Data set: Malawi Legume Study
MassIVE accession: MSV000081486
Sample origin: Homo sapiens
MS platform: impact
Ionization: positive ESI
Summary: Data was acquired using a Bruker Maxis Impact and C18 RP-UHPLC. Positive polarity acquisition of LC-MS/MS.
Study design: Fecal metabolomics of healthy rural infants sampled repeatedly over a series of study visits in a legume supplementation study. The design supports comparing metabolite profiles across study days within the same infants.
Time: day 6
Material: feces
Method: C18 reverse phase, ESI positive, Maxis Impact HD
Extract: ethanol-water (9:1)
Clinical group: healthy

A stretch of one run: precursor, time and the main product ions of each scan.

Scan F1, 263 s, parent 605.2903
[80.053,28] [87.043,12] [89.058,80] [90.061,11] [102.066,38] [117.090,11] [124.078,35] [131.070,13] [133.084,100] [134.088,10] [144.075,17] [146.092,40] [148.075,7] [155.097,14] [166.087,42] [168.104,17] [177.110,74] [188.101,25] [199.122,22] [210.115,15] [221.135,33] [232.126,8] [243.151,12] [254.141,12] [289.152,27] [291.164,11] [481.260,7] [605.292,11]

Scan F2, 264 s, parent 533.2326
[80.053,48] [89.057,82] [102.065,66] [117.088,16] [124.080,31] [131.064,13] [133.084,100] [137.063,15] [144.072,19] [146.092,65] [155.097,40] [166.087,11] [168.105,20] [175.099,11] [177.111,58] [187.072,11] [188.095,14] [210.119,25] [221.138,19] [243.141,11] [254.140,11] [291.156,13] [314.669,12] [350.184,12] [357.275,14] [411.215,15] [413.196,26] [533.231,14]

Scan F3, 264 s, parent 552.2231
[80.054,17] [87.042,18] [89.058,53] [102.063,31] [124.080,24] [133.084,68] [146.094,30] [177.108,29] [188.094,11] [190.117,15] [210.109,11] [221.135,10] [276.160,12] [375.194,11] [395.222,56] [396.223,11] [413.230,87] [415.247,13] [431.247,38] [449.251,17] [493.185,55] [494.183,11] [495.187,10] [511.199,64] [512.225,14] [529.207,100] [530.209,58] [531.206,17]

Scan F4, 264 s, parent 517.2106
[80.053,47] [89.057,72] [90.060,10] [102.068,21] [124.079,28] [133.084,69] [139.050,10] [142.937,100] [146.091,67] [155.098,35] [160.946,13] [161.132,11] [166.089,35] [168.099,13] [177.050,13] [177.109,42] [193.108,13] [221.124,12] [221.146,15] [225.115,11] [251.073,11] [262.110,12] [265.147,15] [279.809,10] [357.276,12] [512.008,12] [515.217,14] [517.213,96]

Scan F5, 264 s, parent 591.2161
[80.053,25] [87.042,22] [89.057,80] [102.066,25] [107.067,4] [117.090,7] [124.080,40] [131.068,7] [133.084,100] [134.089,6] [144.075,14] [146.092,29] [155.096,21] [166.089,19] [168.105,15] [177.111,57] [188.101,11] [190.117,6] [199.122,26] [210.115,9] [221.138,20] [232.128,6] [243.151,4] [343.160,34] [344.161,12] [464.208,8] [466.218,6] [589.300,5]

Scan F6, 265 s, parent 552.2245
[80.053,11] [87.040,17] [89.059,79] [90.060,11] [102.066,34] [124.078,10] [133.084,45] [144.075,12] [146.094,27] [166.086,9] [168.105,12] [177.109,52] [188.103,9] [190.115,11] [210.116,13] [212.129,9] [395.224,27] [396.225,12] [413.232,54] [414.241,12] [431.244,25] [433.245,10] [493.190,34] [494.187,12] [511.199,42] [529.208,100] [530.211,39] [531.213,9]

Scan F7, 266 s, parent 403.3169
[95.083,6] [119.083,6] [129.089,17] [135.114,8] [145.097,12] [147.113,16] [149.128,6] [159.117,11] [161.131,12] [171.118,8] [173.128,11] [187.146,7] [199.150,13] [201.161,10] [211.147,7] [213.160,19] [227.177,6] [239.176,13] [241.194,12] [253.193,7] [255.204,8] [257.188,6] [349.292,10] [350.292,6] [367.297,27] [385.304,100] [386.304,25] [403.318,47]

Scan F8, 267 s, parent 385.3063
[86.102,5] [88.046,5] [109.099,11] [119.086,6] [127.065,7] [129.090,14] [133.098,5] [145.099,6] [147.107,8] [154.936,5] [159.112,6] [160.118,6] [161.130,6] [171.117,12] [173.131,12] [187.123,7] [187.144,11] [215.164,6] [227.177,6] [229.192,5] [240.181,6] [241.192,6] [246.115,11] [253.181,6] [281.220,10] [367.296,19] [368.294,9] [385.307,100]

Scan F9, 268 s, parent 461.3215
[85.026,8] [93.069,10] [128.071,8] [157.084,8] [162.115,7] [167.908,7] [173.128,7] [193.046,8] [203.202,7] [219.091,9] [233.157,7] [253.935,11] [255.903,7] [256.119,7] [272.843,8] [282.075,11] [292.904,8] [299.093,7] [301.157,7] [341.156,8] [367.872,8] [368.954,8] [371.324,9] [376.689,9] [392.206,10] [398.137,9] [409.257,12] [461.324,100]

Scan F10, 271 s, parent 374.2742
[119.084,3] [131.084,3] [133.100,3] [145.100,4] [147.117,3] [157.100,3] [159.116,7] [171.116,3] [185.130,4] [187.146,3] [199.146,5] [211.148,2] [213.162,7] [227.141,2] [227.179,4] [239.178,11] [240.183,2] [245.150,8] [247.168,4] [254.200,7] [255.207,3] [273.184,3] [319.242,3] [337.250,6] [355.260,100] [356.263,28] [357.266,4] [374.273,9]

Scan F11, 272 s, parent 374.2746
[119.085,3] [131.085,3] [145.101,7] [147.115,3] [157.101,3] [159.116,5] [171.116,3] [183.116,3] [185.131,4] [197.131,3] [199.146,6] [209.132,3] [213.162,7] [227.141,3] [227.178,5] [239.178,10] [240.182,3] [245.152,8] [247.166,3] [254.201,7] [255.207,3] [259.168,3] [273.182,4] [337.250,6] [355.261,100] [356.264,32] [357.268,3] [374.275,10]

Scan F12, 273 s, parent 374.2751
[119.084,2] [131.084,3] [133.100,2] [145.101,6] [147.117,2] [157.099,2] [159.115,6] [161.131,2] [171.116,2] [185.133,3] [199.146,6] [213.162,5] [225.163,2] [227.179,4] [239.179,11] [241.194,2] [245.152,7] [247.169,3] [254.202,6] [255.206,3] [273.184,4] [319.241,3] [337.249,6] [338.255,2] [355.261,100] [356.265,29] [357.267,3] [374.274,9]

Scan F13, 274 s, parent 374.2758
[119.084,2] [131.086,3] [133.099,4] [145.100,5] [147.115,4] [157.098,3] [159.116,5] [171.116,3] [183.114,2] [185.134,4] [197.132,3] [199.146,6] [213.161,7] [214.166,2] [227.144,3] [227.176,5] [239.179,8] [245.151,8] [254.202,5] [255.203,2] [273.184,4] [319.241,2] [337.250,5] [338.254,3] [355.261,100] [356.266,29] [357.268,3] [374.277,9]

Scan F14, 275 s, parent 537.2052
[81.067,7] [89.066,6] [117.092,7] [146.097,7] [175.131,7] [177.109,7] [233.168,8] [245.062,7] [304.131,7] [315.135,7] [337.103,7] [365.320,15] [383.333,22] [398.229,8] [413.216,8] [430.904,9] [441.330,32] [442.339,21] [455.121,7] [459.349,12] [465.254,9] [476.347,7] [485.545,7] [502.288,8] [518.214,15] [527.069,7] [534.339,15] [537.210,100]

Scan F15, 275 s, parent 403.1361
[98.979,13] [121.048,9] [129.088,7] [141.086,7] [148.086,8] [149.131,14] [159.117,7] [177.088,7] [183.023,9] [195.094,10] [212.114,12] [220.017,9] [230.031,7] [249.137,8] [258.048,11] [273.068,8] [311.057,13] [338.702,11] [350.007,11] [357.151,9] [361.024,10] [371.072,10] [373.092,52] [374.090,25] [379.113,13] [380.952,10] [388.117,14] [403.138,100]

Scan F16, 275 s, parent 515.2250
[133.063,9] [161.058,55] [161.137,13] [162.059,10] [169.122,9] [177.054,11] [179.089,10] [185.093,9] [219.139,11] [249.127,13] [251.194,10] [263.110,12] [265.177,9] [336.140,11] [367.197,15] [369.191,18] [394.190,9] [401.339,15] [411.211,17] [412.208,13] [431.299,9] [437.194,16] [455.207,15] [469.215,13] [475.319,12] [475.361,9] [490.455,9] [515.226,100]

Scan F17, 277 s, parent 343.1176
[81.069,18] [94.033,28] [107.975,19] [134.067,22] [140.067,23] [163.075,39] [175.090,18] [181.009,24] [223.121,23] [225.158,22] [239.073,34] [240.233,42] [244.025,16] [258.038,16] [275.117,20] [281.081,16] [285.072,75] [297.073,26] [299.086,33] [302.087,33] [306.116,18] [309.067,17] [313.035,20] [313.069,100] [324.252,25] [326.245,17] [328.103,18] [329.094,17]

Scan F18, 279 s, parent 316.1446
[79.053,7] [85.085,8] [105.032,31] [122.966,9] [124.076,9] [149.058,100] [150.062,27] [170.104,6] [179.017,6] [180.101,40] [181.103,11] [186.057,6] [190.039,6] [201.161,5] [222.052,14] [222.230,8] [237.150,6] [240.052,6] [241.059,9] [248.140,4] [253.116,5] [258.061,9] [260.147,5] [271.839,8] [272.066,7] [275.134,4] [297.242,7] [303.164,7]

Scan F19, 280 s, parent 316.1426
[93.067,6] [105.032,13] [140.032,13] [149.059,100] [172.055,4] [179.111,5] [180.100,20] [181.104,11] [186.040,5] [196.049,4] [196.067,7] [198.081,5] [204.035,15] [222.142,7] [227.010,5] [240.030,6] [240.052,8] [241.013,4] [242.076,5] [254.209,5] [255.154,9] [258.060,6] [274.153,4] [285.165,6] [299.231,7] [303.169,25] [303.226,5] [314.306,5]

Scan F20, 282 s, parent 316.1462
[105.035,10] [125.126,3] [149.059,100] [150.062,3] [180.100,16] [228.058,3] [239.990,3] [240.053,5] [247.154,3] [250.104,3] [256.923,3] [258.069,4] [263.082,3] [263.243,2] [269.129,3] [271.121,3] [271.266,3] [272.143,4] [272.191,3] [280.258,2] [281.252,7] [282.222,2] [282.242,3] [293.119,3] [299.161,3] [299.253,2] [303.162,5] [305.181,2]

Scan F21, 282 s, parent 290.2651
[103.052,9] [111.080,5] [123.081,7] [124.079,8] [125.097,5] [129.005,5] [148.046,7] [160.091,8] [161.114,5] [192.955,5] [211.963,7] [216.174,6] [219.177,5] [229.100,5] [242.246,6] [243.169,5] [243.265,6] [246.912,4] [251.125,6] [254.995,6] [255.173,5] [267.857,6] [280.139,5] [286.212,9] [288.285,6] [290.266,100]

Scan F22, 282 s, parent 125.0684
[84.054,21] [84.959,100] [110.012,25] [120.978,26]

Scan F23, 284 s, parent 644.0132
[89.058,16] [130.064,10] [133.087,14] [134.943,9] [142.939,9] [159.004,9] [177.088,8] [177.120,11] [219.128,11] [227.185,11] [234.155,8] [239.072,10] [281.946,8] [287.011,9] [301.172,9] [343.165,12] [355.208,10] [369.026,14] [377.153,9] [497.871,9] [551.243,10] [563.032,10] [568.228,8] [585.770,10] [598.074,11] [632.231,12] [639.382,9] [644.014,100]

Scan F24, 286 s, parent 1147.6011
[127.039,4] [136.917,4] [142.934,4] [161.131,4] [163.060,8] [189.160,6] [306.080,4] [337.112,4] [409.342,7] [437.362,4] [438.339,5] [489.599,5] [509.602,5] [527.154,11] [531.335,6] [623.471,4] [709.857,4] [713.290,6] [779.488,5] [801.452,5] [812.063,4] [828.651,4] [892.269,5] [992.424,4] [1071.161,5] [1077.553,4] [1123.164,4] [1147.596,100]

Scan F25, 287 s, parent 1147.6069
[80.949,7] [85.026,8] [105.033,10] [151.013,7] [157.134,7] [163.058,11] [201.162,7] [212.122,11] [234.123,10] [272.066,7] [379.152,9] [524.100,6] [527.159,15] [551.302,6] [599.192,10] [793.425,7] [851.115,7] [877.289,7] [921.148,11] [946.956,7] [950.222,8] [1008.382,8] [1033.560,9] [1062.916,9] [1099.359,9] [1103.654,8] [1138.378,8] [1147.601,100]

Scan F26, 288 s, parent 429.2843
[81.071,11] [103.051,6] [103.079,8] [145.097,7] [149.131,6] [164.034,13] [180.000,8] [186.996,6] [192.842,10] [217.162,6] [222.945,9] [226.120,6] [255.210,8] [265.164,6] [286.070,7] [286.162,8] [291.132,8] [295.210,6] [304.123,7] [305.224,11] [309.986,11] [316.851,7] [319.902,15] [339.132,7] [410.168,8] [413.298,7] [426.265,7] [429.281,100]

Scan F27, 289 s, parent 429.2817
[96.093,6] [99.077,4] [107.087,4] [129.096,4] [138.914,4] [143.003,4] [151.121,5] [156.102,4] [166.992,4] [167.086,4] [175.038,5] [176.152,4] [227.090,4] [227.180,4] [250.935,4] [254.997,4] [258.117,4] [272.183,4] [293.109,5] [351.188,5] [362.656,7] [365.149,5] [388.149,5] [389.045,4] [413.319,7] [417.080,5] [427.037,4] [429.282,100]

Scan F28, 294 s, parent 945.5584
[99.039,8] [119.083,10] [121.106,7] [127.036,6] [133.139,9] [145.048,21] [167.082,8] [167.107,28] [189.164,30] [191.180,26] [192.181,9] [203.180,7] [233.155,7] [247.165,17] [261.263,6] [294.134,9] [325.109,19] [391.335,13] [409.362,14] [437.344,100] [438.345,35] [439.357,10] [455.350,17] [577.782,6] [753.004,10] [872.978,7] [916.269,7] [942.169,10]

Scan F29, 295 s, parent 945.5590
[163.064,10] [167.107,37] [189.161,18] [191.180,35] [203.178,11] [207.139,8] [233.153,9] [247.169,11] [256.102,10] [257.198,9] [355.046,8] [391.333,23] [392.316,13] [400.944,10] [409.354,12] [437.152,12] [437.341,100] [438.342,37] [455.354,17] [464.977,8] [577.239,8] [603.446,7] [741.716,7] [748.086,8] [811.873,7] [820.430,8] [827.967,8] [866.650,10]

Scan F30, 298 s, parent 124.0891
[79.048,3] [84.056,4] [84.958,11] [124.088,100]

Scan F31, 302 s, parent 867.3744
[144.078,10] [189.007,7] [347.061,10] [417.207,6] [439.201,5] [452.981,8] [453.119,9] [453.170,100] [454.174,9] [455.151,14] [455.667,6] [485.242,5] [489.199,6] [491.017,8] [545.357,5] [578.075,7] [583.107,7] [611.239,6] [662.593,7] [678.995,8] [745.034,8] [785.450,8] [803.317,5] [836.372,5] [843.130,6] [846.978,7] [864.473,7] [865.549,5]

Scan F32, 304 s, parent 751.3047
[133.090,5] [201.022,5] [201.163,7] [211.022,8] [230.144,6] [256.134,6] [286.927,7] [287.170,6] [303.146,6] [304.025,5] [315.116,5] [331.984,5] [349.118,5] [381.178,5] [437.028,7] [437.196,100] [438.198,25] [439.212,9] [460.224,5] [506.255,5] [587.338,6] [590.264,6] [605.009,5] [605.118,7] [634.977,6] [647.289,10] [652.196,5] [657.004,6]

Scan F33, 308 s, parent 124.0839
[83.062,9] [84.958,5] [107.059,3] [124.087,100]

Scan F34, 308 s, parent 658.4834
[115.077,9] [117.091,100] [118.097,9] [131.087,10] [166.071,8] [175.135,56] [176.137,19] [190.077,12] [233.179,58] [270.028,9] [291.215,20] [335.195,8] [341.012,8] [349.259,22] [353.305,8] [358.975,8] [367.267,11] [378.166,8] [403.105,8] [429.122,10] [474.545,10] [515.228,8] [565.971,8] [592.941,9] [613.288,8] [650.030,8] [655.532,8] [658.491,11]

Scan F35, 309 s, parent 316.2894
[85.030,7] [99.986,8] [105.033,19] [105.048,11] [106.039,7] [118.918,7] [120.097,6] [123.114,7] [126.099,7] [139.110,9] [149.062,100] [150.063,23] [152.119,5] [152.157,10] [165.137,6] [241.048,7] [247.111,6] [263.226,6] [278.177,9] [279.197,5] [280.284,9] [281.261,7] [282.332,8] [286.890,7] [297.237,7] [298.278,12] [299.282,14] [316.291,20]

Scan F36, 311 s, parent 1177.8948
[175.148,2] [195.140,2] [339.271,3] [357.282,100] [358.285,25] [359.288,3] [375.292,10] [376.295,3] [785.599,34] [786.603,18] [787.605,5]

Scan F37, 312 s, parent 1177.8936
[195.140,3] [339.272,3] [357.282,100] [358.286,24] [359.289,3] [375.294,12] [785.600,26] [786.601,17] [787.606,3]

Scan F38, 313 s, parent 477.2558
[80.949,7] [139.014,5] [139.074,6] [193.096,5] [228.060,5] [243.222,5] [253.083,6] [281.225,5] [355.215,5] [357.291,7] [395.229,8] [398.250,7] [400.209,7] [413.240,26] [415.277,6] [416.247,5] [416.289,13] [431.250,45] [432.251,15] [433.285,7] [449.259,100] [450.270,18] [451.257,8] [451.289,6] [466.694,8] [467.266,36] [468.265,9] [472.272,7]

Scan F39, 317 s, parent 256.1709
[86.989,9] [93.061,7] [133.068,9] [137.133,7] [144.087,7] [161.132,20] [171.118,17] [177.168,8] [187.075,8] [187.109,9] [187.149,9] [197.097,12] [206.116,25] [207.126,12] [215.119,37] [220.145,10] [221.115,7] [224.127,84] [228.209,10] [233.133,100] [234.024,7] [234.124,10] [234.157,9] [238.162,10] [239.180,9] [240.270,10] [245.138,10] [247.167,19]

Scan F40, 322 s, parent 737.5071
[193.101,6] [199.055,5] [241.039,7] [268.158,8] [279.982,6] [291.152,6] [298.259,7] [303.151,6] [304.266,6] [365.320,6] [386.110,10] [399.865,6] [450.246,6] [473.155,9] [484.182,6] [574.763,6] [591.321,9] [613.546,6] [638.591,7] [646.128,7] [665.741,7] [689.132,7] [691.014,7] [691.857,7] [696.277,6] [697.091,9] [733.691,6] [737.513,100]

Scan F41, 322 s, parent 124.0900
[84.960,5] [124.088,100]

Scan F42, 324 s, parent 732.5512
[89.059,7] [99.075,15] [117.089,24] [124.088,8] [126.048,10] [140.066,8] [175.133,9] [176.146,11] [184.072,13] [205.056,8] [234.153,10] [265.184,8] [291.220,12] [309.071,12] [343.174,7] [372.254,8] [455.311,7] [477.997,8] [591.770,10] [593.236,7] [606.161,8] [622.041,7] [656.298,9] [687.451,9] [690.883,7] [715.268,8] [715.521,12] [732.549,100]

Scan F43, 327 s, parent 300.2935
[82.943,2] [106.048,7] [106.089,3] [111.115,4] [122.100,3] [127.080,4] [132.089,3] [141.132,9] [153.011,3] [174.879,2] [183.144,3] [189.164,3] [191.174,3] [195.128,3] [219.005,2] [246.232,4] [252.271,12] [253.265,2] [263.239,3] [264.273,7] [266.251,2] [280.266,4] [281.245,5] [282.281,100] [283.282,20] [284.288,7] [288.096,4] [300.296,7]

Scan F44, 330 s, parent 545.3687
[102.019,8] [139.047,7] [142.950,6] [144.108,6] [160.910,10] [246.943,6] [248.061,8] [280.928,6] [303.169,6] [308.201,8] [313.159,6] [335.224,9] [350.901,8] [356.981,8] [407.928,6] [447.220,7] [455.526,11] [471.217,8] [479.297,6] [483.148,7] [483.231,6] [484.226,11] [488.288,7] [501.348,6] [525.387,8] [530.317,8] [542.250,7] [545.373,100]

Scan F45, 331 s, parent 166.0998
[82.026,6] [84.961,32] [102.975,7] [106.039,11] [109.078,7] [119.028,9] [123.090,6] [123.911,5] [124.087,51] [137.092,6] [148.085,5] [162.012,7] [166.098,100]

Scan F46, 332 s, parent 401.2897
[107.086,5] [109.098,6] [133.098,9] [133.951,7] [134.010,5] [135.005,5] [156.986,5] [161.135,6] [166.084,6] [191.181,5] [214.161,6] [215.179,6] [247.178,5] [255.211,4] [267.943,5] [298.974,7] [323.373,6] [324.126,5] [331.960,5] [343.208,4] [363.017,6] [372.678,7] [374.735,6] [377.183,6] [382.045,7] [383.340,6] [399.295,11] [401.288,100]

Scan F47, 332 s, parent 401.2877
[90.978,5] [131.087,6] [147.115,6] [154.930,6] [171.909,5] [190.164,4] [199.080,4] [201.036,5] [211.934,5] [220.023,5] [229.929,4] [251.135,8] [255.007,6] [256.209,5] [259.093,6] [262.929,8] [265.131,6] [279.199,5] [329.651,6] [330.189,4] [333.101,5] [345.096,8] [362.207,4] [383.344,7] [383.654,7] [399.219,5] [399.310,10] [401.290,100]

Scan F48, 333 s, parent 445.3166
[106.073,5] [116.034,5] [131.083,5] [143.036,8] [165.091,8] [169.102,6] [197.120,5] [219.054,9] [231.000,6] [251.095,6] [259.168,5] [283.993,6] [300.263,6] [302.267,5] [313.250,9] [330.667,5] [333.026,6] [337.923,6] [347.105,5] [357.688,9] [371.110,7] [389.178,5] [392.876,5] [397.223,7] [401.204,6] [443.255,5] [443.336,5] [445.315,100]

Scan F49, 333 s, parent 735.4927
[148.047,6] [178.935,6] [287.050,6] [307.167,6] [318.937,7] [325.283,8] [368.714,9] [377.897,6] [392.154,7] [399.038,9] [417.150,8] [453.280,9] [459.869,6] [461.197,9] [489.313,6] [523.293,7] [530.233,6] [546.698,7] [557.161,8] [575.161,6] [587.229,6] [622.041,7] [659.877,6] [690.902,7] [718.998,6] [731.605,6] [733.543,9] [735.492,100]

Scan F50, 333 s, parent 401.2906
[83.058,6] [110.068,8] [122.025,6] [132.092,5] [183.118,6] [186.009,6] [191.957,8] [194.110,5] [197.119,7] [212.108,6] [223.170,6] [227.181,6] [230.994,5] [241.939,7] [254.124,8] [261.228,6] [273.993,6] [296.930,6] [341.035,7] [365.322,7] [367.003,8] [382.003,6] [391.183,6] [399.216,7] [399.310,15] [399.404,8] [399.455,6] [401.290,100]

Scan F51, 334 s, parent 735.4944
[80.947,10] [101.060,10] [124.078,8] [126.069,9] [151.036,7] [164.023,10] [175.103,10] [178.130,13] [181.010,7] [202.169,10] [215.055,8] [259.016,10] [284.972,7] [285.134,8] [344.867,10] [369.110,7] [416.455,7] [544.283,10] [641.988,8] [647.812,11] [667.338,9] [669.036,8] [677.666,17] [706.972,10] [714.057,8] [714.190,9] [732.093,9] [735.493,100]
